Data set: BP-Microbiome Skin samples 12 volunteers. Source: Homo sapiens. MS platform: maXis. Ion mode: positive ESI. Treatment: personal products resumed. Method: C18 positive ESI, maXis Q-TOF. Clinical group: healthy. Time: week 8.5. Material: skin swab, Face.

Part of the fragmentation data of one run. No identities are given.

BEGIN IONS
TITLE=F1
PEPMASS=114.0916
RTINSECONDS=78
113.023 19
114.069 31
114.093 100
END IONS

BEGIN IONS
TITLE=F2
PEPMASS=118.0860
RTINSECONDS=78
84.044 16
107.009 25
118.089 100
END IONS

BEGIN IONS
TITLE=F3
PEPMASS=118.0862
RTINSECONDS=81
80.942 20
118.086 100
END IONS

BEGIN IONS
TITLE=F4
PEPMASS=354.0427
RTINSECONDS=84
139.032 77
140.067 54
142.934 51
195.033 75
239.204 77
266.944 75
267.038 51
267.061 100
312.038 56
328.945 55
335.234 38
337.001 58
338.338 93
352.238 79
END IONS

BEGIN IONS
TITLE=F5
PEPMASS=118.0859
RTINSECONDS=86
106.016 17
118.086 100
END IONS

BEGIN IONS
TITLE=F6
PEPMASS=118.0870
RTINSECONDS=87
104.837 30
118.087 100
END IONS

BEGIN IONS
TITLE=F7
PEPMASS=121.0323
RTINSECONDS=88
77.111 39
84.954 80
88.022 100
97.025 96
102.034 100
111.040 52
END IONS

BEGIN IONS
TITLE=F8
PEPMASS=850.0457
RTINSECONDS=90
249.053 42
257.950 32
301.910 42
356.103 41
373.875 34
426.969 38
429.956 35
458.946 33
472.978 44
475.909 43
673.062 32
706.786 40
808.005 100
808.071 48
END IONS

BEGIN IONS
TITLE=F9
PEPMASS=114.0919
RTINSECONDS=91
79.017 23
114.092 100
END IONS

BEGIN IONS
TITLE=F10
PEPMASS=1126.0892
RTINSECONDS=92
140.067 29
188.072 97
189.074 28
205.096 100
206.099 60
209.076 31
239.121 31
608.037 41
684.705 32
699.132 36
858.006 28
922.013 83
978.942 32
1077.986 27
END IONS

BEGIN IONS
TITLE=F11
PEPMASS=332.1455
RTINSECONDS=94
86.098 46
100.032 43
149.059 100
150.060 27
151.102 25
216.934 18
257.235 38
265.067 14
267.064 29
277.098 36
289.924 28
313.944 19
321.092 25
330.074 31
END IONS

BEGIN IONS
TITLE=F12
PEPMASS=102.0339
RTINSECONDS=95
85.031 39
88.019 46
90.523 47
97.533 55
99.532 100
100.528 41
END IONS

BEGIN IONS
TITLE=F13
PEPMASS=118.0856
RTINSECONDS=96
118.089 100
END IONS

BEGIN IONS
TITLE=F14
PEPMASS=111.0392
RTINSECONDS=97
87.003 48
88.023 100
90.932 9
97.031 64
99.013 43
111.043 62
END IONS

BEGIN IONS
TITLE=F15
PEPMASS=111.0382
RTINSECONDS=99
74.976 44
87.006 90
88.024 100
89.043 54
90.945 28
91.046 12
97.028 56
99.014 56
END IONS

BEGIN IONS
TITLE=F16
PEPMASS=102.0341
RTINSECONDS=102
84.958 30
88.025 100
97.031 46
END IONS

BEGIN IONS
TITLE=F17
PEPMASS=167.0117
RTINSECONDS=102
84.963 100
86.960 41
98.954 43
119.887 20
131.069 46
147.971 68
151.094 36
162.007 32
END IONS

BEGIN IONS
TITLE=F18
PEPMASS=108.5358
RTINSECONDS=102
77.997 97
87.004 100
90.946 95
END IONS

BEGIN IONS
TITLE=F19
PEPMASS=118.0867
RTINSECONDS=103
78.016 16
118.087 100
END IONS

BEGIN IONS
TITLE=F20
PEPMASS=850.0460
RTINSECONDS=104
223.932 27
288.987 29
297.923 33
323.924 28
345.998 30
416.924 36
418.838 50
563.964 34
675.988 27
775.007 51
800.044 28
807.999 100
808.070 51
850.041 33
END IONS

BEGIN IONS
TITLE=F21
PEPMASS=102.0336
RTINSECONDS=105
88.023 100
END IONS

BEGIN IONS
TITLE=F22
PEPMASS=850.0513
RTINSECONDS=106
225.929 42
238.967 43
266.921 43
319.925 42
337.114 59
471.949 44
476.065 44
520.029 44
694.038 47
739.025 43
795.165 64
807.998 100
808.996 45
850.041 52
END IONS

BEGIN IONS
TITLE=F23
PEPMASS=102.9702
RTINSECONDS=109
79.017 76
84.949 51
88.026 82
96.992 7
97.023 74
100.035 100
END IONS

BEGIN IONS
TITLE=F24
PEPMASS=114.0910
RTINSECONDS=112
114.060 41
114.089 100
END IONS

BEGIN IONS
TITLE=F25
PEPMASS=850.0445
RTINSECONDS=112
232.060 27
239.130 61
250.916 29
287.836 46
316.924 50
439.994 37
563.950 37
571.871 26
624.123 31
669.178 33
675.976 35
808.004 100
847.036 32
850.038 35
END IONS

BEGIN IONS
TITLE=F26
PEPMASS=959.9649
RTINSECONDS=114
168.034 25
183.100 17
355.064 18
356.846 22
461.919 17
510.818 19
528.134 19
590.001 18
649.095 21
747.968 20
760.470 18
762.039 17
908.378 24
959.963 100
END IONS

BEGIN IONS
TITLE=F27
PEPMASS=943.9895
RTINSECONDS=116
259.952 14
368.998 10
379.075 13
424.004 12
480.966 13
522.017 12
559.954 12
602.687 15
621.201 11
649.156 16
684.799 11
837.827 10
904.207 11
943.993 100
END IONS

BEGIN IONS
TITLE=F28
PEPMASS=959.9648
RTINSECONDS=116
361.994 30
433.091 35
483.975 20
493.048 30
538.053 23
539.101 28
687.919 26
736.865 29
790.010 23
835.125 21
844.862 21
881.333 30
957.966 28
959.967 100
END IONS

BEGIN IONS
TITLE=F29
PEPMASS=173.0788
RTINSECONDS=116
144.966 29
147.034 36
153.058 39
173.079 100
END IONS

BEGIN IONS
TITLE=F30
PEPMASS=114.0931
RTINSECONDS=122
82.538 47
86.843 42
114.092 100
END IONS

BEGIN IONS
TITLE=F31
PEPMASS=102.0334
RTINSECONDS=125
88.021 54
97.027 100
102.030 58
END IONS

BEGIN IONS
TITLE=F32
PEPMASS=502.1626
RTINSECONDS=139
144.100 20
181.084 21
182.092 19
185.079 17
186.084 18
189.013 20
207.975 18
255.046 24
279.077 18
283.153 17
435.688 18
470.137 19
471.111 18
502.159 100
END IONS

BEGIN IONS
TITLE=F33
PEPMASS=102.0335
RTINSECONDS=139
81.458 8
88.522 37
90.524 43
97.029 55
99.530 100
END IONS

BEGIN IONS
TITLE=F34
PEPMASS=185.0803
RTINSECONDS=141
103.973 44
105.073 27
110.038 39
114.092 37
139.036 32
141.090 37
150.135 41
151.070 37
153.052 44
163.115 38
166.004 29
169.084 30
170.055 28
185.077 100
END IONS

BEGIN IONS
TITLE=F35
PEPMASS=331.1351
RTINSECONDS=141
107.046 12
137.057 31
146.925 15
149.058 22
149.078 11
150.106 11
167.071 19
197.088 11
200.067 11
240.010 14
271.082 15
303.189 10
329.251 11
331.136 100
END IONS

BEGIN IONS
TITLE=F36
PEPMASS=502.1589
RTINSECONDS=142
122.080 15
129.067 15
167.071 12
198.191 17
211.074 16
239.081 11
257.059 13
261.110 12
271.157 12
319.353 12
348.123 13
411.132 14
471.110 13
502.159 100
END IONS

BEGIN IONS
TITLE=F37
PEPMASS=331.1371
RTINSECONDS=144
109.055 8
148.099 8
149.059 11
151.031 9
158.995 8
198.107 11
199.059 10
225.120 10
231.171 11
243.081 9
284.966 8
321.673 11
329.218 9
331.134 100
END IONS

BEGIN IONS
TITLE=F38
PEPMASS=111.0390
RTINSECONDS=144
77.999 100
92.987 58
96.008 53
END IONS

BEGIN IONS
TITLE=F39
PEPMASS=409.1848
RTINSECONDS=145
135.103 33
159.012 23
174.094 27
183.070 29
225.058 38
294.986 32
295.126 57
307.144 28
343.020 29
343.108 29
348.038 30
356.804 27
388.080 31
409.185 100
END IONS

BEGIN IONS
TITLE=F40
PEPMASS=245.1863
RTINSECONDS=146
86.098 50
99.043 38
109.065 38
113.058 45
132.100 52
132.116 44
135.078 38
146.042 44
163.036 52
166.094 53
167.069 62
200.180 38
211.135 100
227.042 37
END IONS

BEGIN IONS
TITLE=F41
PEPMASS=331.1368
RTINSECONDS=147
86.096 44
125.034 55
149.060 100
151.041 41
153.087 54
162.048 45
201.120 39
222.133 47
229.156 34
241.098 52
245.084 37
250.146 36
296.172 41
331.137 76
END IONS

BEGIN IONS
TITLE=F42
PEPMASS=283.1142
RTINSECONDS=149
86.061 41
111.114 30
129.049 36
133.089 39
153.095 37
187.073 34
187.113 30
191.132 60
231.125 39
244.133 39
247.143 39
249.150 77
250.080 36
283.117 100
END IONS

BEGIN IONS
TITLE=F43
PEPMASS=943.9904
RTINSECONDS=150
178.093 24
209.074 29
247.058 22
291.086 23
323.144 26
393.740 31
442.478 28
458.209 27
549.196 30
603.267 22
677.173 23
772.247 29
942.423 36
943.994 100
END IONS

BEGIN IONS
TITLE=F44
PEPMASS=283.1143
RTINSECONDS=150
94.052 36
99.045 18
123.083 21
139.109 18
158.134 27
179.132 19
183.100 29
197.045 28
205.146 18
206.930 22
207.102 20
209.141 28
247.246 17
283.115 100
END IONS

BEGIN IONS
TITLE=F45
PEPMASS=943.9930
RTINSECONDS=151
277.062 22
290.693 20
291.079 27
292.098 28
331.158 25
341.931 21
347.138 21
387.200 20
409.182 23
525.944 20
561.177 23
791.626 20
942.466 23
943.991 100
END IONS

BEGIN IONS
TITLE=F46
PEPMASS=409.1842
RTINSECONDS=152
102.053 100
121.063 85
129.101 73
143.040 81
149.134 81
223.073 89
268.082 66
278.155 73
291.103 76
313.173 74
368.208 66
371.182 80
390.241 76
407.459 86
END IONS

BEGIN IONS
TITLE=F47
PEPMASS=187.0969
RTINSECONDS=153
95.084 48
107.086 45
111.099 53
118.121 43
123.079 91
124.089 36
141.088 90
151.070 54
163.107 62
167.074 51
169.086 76
169.120 39
171.099 52
187.093 100
END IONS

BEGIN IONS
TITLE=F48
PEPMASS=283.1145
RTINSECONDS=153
81.028 71
98.975 64
126.030 84
169.125 82
223.088 68
227.078 100
229.099 77
259.033 77
259.056 75
265.143 83
266.146 69
266.250 62
266.305 65
271.835 73
END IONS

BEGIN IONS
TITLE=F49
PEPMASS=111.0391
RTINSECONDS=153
87.006 100
88.021 72
89.026 54
93.072 28
97.031 73
END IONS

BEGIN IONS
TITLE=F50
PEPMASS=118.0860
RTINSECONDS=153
116.966 24
116.983 20
117.964 32
118.087 100
END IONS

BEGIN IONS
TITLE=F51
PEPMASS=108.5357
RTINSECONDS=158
98.512 100
105.018 54
END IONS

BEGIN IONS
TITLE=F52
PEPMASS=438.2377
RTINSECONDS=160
113.099 95
167.064 73
210.105 60
215.058 79
237.807 74
250.161 68
274.105 85
280.161 59
281.157 78
295.106 100
327.047 71
429.136 67
436.726 85
438.240 92
END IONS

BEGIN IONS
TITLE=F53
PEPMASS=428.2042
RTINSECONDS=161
104.107 82
110.071 37
137.061 32
160.090 32
175.098 32
184.074 59
186.080 36
225.110 40
226.107 86
393.252 32
395.241 32
407.074 34
418.903 39
428.205 100
END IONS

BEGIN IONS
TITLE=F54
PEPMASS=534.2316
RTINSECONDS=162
137.061 67
147.041 59
165.055 42
213.136 59
247.129 55
271.097 66
283.097 43
285.111 63
293.169 52
308.040 47
315.121 100
316.132 46
328.120 43
429.153 46
END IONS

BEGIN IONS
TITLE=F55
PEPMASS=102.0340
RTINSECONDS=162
79.015 67
88.021 100
97.025 56
100.034 55
END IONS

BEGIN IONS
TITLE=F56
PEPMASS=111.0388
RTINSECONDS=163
87.004 87
97.027 100
101.033 93
111.042 85
END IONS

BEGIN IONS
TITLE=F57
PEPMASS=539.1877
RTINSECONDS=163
87.043 48
109.026 41
133.059 41
181.048 42
189.098 48
193.979 36
213.109 41
229.933 49
236.060 46
287.030 37
337.180 36
345.994 36
533.767 38
539.195 100
END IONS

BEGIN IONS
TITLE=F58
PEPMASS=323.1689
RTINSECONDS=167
104.069 68
120.080 76
155.077 64
181.061 67
190.018 62
215.137 63
217.107 100
218.119 55
222.121 53
249.112 69
302.117 58
305.148 58
307.127 68
312.105 67
END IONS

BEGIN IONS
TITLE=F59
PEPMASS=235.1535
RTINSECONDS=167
120.080 45
125.099 43
131.085 46
139.083 45
143.105 100
145.109 33
149.056 35
155.068 63
179.074 38
179.114 58
189.134 38
215.067 45
217.100 38
217.145 51
END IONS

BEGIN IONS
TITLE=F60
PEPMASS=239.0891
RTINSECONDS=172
99.047 15
120.083 20
126.101 22
166.035 25
190.108 19
192.106 14
193.097 17
195.049 21
202.767 11
205.087 17
219.091 21
223.132 20
223.165 12
239.092 100
END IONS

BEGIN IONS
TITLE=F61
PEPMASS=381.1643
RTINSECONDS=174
139.048 20
163.080 18
181.080 20
237.029 17
239.127 21
302.013 17
321.260 19
345.143 40
351.135 20
357.202 17
361.125 18
363.157 26
365.182 17
381.165 100
END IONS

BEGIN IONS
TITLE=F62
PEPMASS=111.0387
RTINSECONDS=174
82.998 71
87.004 36
88.025 100
88.928 25
90.976 13
96.010 90
97.033 74
99.011 49
100.024 38
103.872 42
END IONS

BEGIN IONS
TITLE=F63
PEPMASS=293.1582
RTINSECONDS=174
91.069 62
101.023 68
114.054 63
124.027 55
133.094 64
136.076 62
151.077 57
160.058 93
160.087 62
161.060 54
179.108 60
259.159 58
276.152 100
285.164 65
END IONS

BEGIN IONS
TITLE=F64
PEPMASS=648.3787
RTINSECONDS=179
111.044 17
133.087 24
135.027 21
155.069 36
177.109 25
271.098 17
307.151 21
329.099 17
329.226 18
385.207 19
596.786 17
631.349 41
632.362 31
648.377 100
END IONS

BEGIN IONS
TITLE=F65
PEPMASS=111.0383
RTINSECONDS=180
79.019 44
87.008 100
97.029 45
END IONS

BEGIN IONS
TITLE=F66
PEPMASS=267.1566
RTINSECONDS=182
87.043 15
181.088 9
186.041 16
187.113 14
191.033 8
199.110 9
232.121 12
242.985 12
249.143 12
250.114 16
250.237 11
251.169 9
258.144 10
267.155 100
END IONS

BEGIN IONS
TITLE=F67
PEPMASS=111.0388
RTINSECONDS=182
93.073 100
99.011 98
END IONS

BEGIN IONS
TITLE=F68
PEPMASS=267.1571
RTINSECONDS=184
129.052 5
133.068 8
187.067 7
208.988 7
209.075 5
209.118 7
231.131 9
231.165 13
240.087 4
249.106 10
249.144 6
250.149 4
251.853 4
267.156 100
END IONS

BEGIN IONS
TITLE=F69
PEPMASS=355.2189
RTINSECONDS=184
89.057 55
127.146 68
135.992 66
177.113 66
178.115 53
188.105 65
241.136 60
263.161 83
279.177 51
305.158 100
319.164 85
338.192 55
338.701 98
339.202 63
END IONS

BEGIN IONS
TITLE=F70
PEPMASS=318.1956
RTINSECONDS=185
89.062 49
102.069 26
133.086 100
135.092 26
152.964 26
159.992 26
167.115 25
177.111 57
181.048 26
199.126 31
221.136 33
243.028 26
287.108 35
295.003 30
END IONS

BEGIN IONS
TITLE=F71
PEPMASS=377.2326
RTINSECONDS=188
111.047 66
133.068 54
133.088 79
165.091 66
169.123 50
177.095 71
178.093 50
192.098 52
195.102 59
228.074 53
263.148 61
286.297 51
360.206 100
360.705 64
END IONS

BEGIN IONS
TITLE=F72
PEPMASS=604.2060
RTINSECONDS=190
185.036 9
233.061 10
237.104 10
265.105 10
266.111 10
292.050 11
309.093 16
311.094 11
372.159 11
403.173 10
441.156 15
442.152 14
562.139 10
604.204 100
END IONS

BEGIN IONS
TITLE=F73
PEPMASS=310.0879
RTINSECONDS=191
110.977 36
121.036 34
140.027 31
145.061 32
170.068 34
211.078 48
217.145 30
223.046 33
229.117 30
250.089 31
263.104 52
264.113 31
291.098 100
293.210 33
END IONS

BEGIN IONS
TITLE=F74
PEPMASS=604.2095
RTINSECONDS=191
120.076 71
185.040 100
219.024 79
220.155 74
235.104 72
268.170 74
277.157 71
309.100 74
347.201 84
352.141 76
367.114 78
405.107 79
494.068 80
553.195 75
END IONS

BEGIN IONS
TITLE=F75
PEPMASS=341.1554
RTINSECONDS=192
105.035 17
147.010 19
175.040 14
181.047 17
183.102 15
202.131 13
221.008 17
233.064 19
245.056 14
301.071 17
301.146 19
311.125 15
339.191 17
341.154 100
END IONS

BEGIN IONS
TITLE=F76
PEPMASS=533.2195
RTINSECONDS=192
145.047 41
156.978 40
162.073 41
211.096 49
247.089 36
261.033 38
289.034 37
305.127 39
349.098 65
401.032 41
407.184 48
418.073 37
530.994 42
533.221 100
END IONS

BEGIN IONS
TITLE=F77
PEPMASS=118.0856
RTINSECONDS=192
107.518 31
118.089 100
END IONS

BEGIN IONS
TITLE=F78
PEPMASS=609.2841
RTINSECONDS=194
145.112 22
167.064 26
173.067 20
178.051 24
186.125 21
205.079 22
233.077 100
237.044 24
265.111 34
303.086 51
306.138 23
420.218 21
421.176 30
431.136 21
END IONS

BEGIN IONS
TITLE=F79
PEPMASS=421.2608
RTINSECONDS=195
89.057 76
133.086 73
137.077 36
149.027 41
164.099 41
175.098 36
177.079 37
195.071 38
225.070 44
263.146 35
401.163 39
404.229 100
404.738 51
412.730 36
END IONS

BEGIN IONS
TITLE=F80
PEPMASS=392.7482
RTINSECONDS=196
87.049 30
89.059 59
102.065 33
120.080 30
133.085 100
141.053 30
151.038 28
177.110 50
199.124 55
221.136 53
353.224 29
362.217 29
384.233 66
392.745 28
END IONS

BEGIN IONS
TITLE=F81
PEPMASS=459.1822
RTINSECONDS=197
129.049 18
137.065 24
167.071 19
170.076 18
225.108 21
239.108 17
255.100 20
258.886 18
304.176 27
387.188 19
400.200 18
405.119 24
437.250 19
459.184 100
END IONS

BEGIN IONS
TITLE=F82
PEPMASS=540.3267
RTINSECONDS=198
163.079 55
185.125 87
195.152 58
219.056 48
283.177 48
287.151 60
317.058 56
343.097 80
382.217 50
499.167 48
501.306 63
523.302 100
532.314 75
535.290 54
END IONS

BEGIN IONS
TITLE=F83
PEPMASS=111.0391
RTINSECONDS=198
79.015 66
91.873 57
97.029 100
99.009 67
END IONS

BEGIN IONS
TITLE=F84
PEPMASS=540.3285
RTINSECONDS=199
125.061 52
127.076 55
133.084 50
134.088 52
235.129 53
247.931 48
254.098 47
281.140 45
287.155 79
515.817 56
523.312 58
523.812 58
531.815 100
534.293 79
END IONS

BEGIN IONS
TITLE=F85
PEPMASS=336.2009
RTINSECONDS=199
107.051 65
109.024 47
109.097 41
115.075 54
173.083 50
181.122 89
189.161 43
193.135 100
205.087 40
250.051 46
279.137 56
283.157 44
301.162 75
301.199 45
END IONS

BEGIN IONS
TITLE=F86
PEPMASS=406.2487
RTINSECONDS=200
89.057 59
113.060 38
124.085 54
133.087 100
147.048 39
155.100 59
177.112 67
186.114 43
199.127 45
209.144 38
221.137 61
386.195 39
388.198 48
404.163 48
END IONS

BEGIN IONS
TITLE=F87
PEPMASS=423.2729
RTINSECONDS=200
89.059 76
124.084 57
133.084 72
173.083 54
177.115 45
178.113 45
209.083 56
243.147 44
254.158 46
265.177 56
324.016 48
406.742 45
414.765 100
421.243 45
END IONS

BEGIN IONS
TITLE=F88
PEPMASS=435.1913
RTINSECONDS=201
107.049 37
131.069 18
133.070 22
139.052 23
181.047 36
182.049 19
191.069 22
219.177 21
221.076 22
396.863 18
401.251 20
409.246 18
418.219 20
435.193 100
END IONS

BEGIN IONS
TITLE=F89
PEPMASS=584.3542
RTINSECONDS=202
89.061 49
133.084 43
177.111 42
181.053 47
287.148 41
301.098 27
338.060 26
393.227 40
511.986 28
567.326 100
567.825 63
575.839 57
576.346 28
578.804 28
END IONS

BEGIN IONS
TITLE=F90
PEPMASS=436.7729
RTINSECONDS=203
111.072 52
124.082 46
133.083 100
155.076 52
166.091 73
181.048 72
199.123 55
206.104 46
249.110 100
325.139 76
328.403 49
381.226 62
417.159 79
428.265 58
END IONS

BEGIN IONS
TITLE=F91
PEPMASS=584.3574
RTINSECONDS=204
133.083 47
164.920 33
165.073 32
168.121 34
181.048 32
245.143 35
503.372 33
525.296 50
552.274 44
567.315 52
568.313 36
575.839 100
576.338 45
578.318 50
END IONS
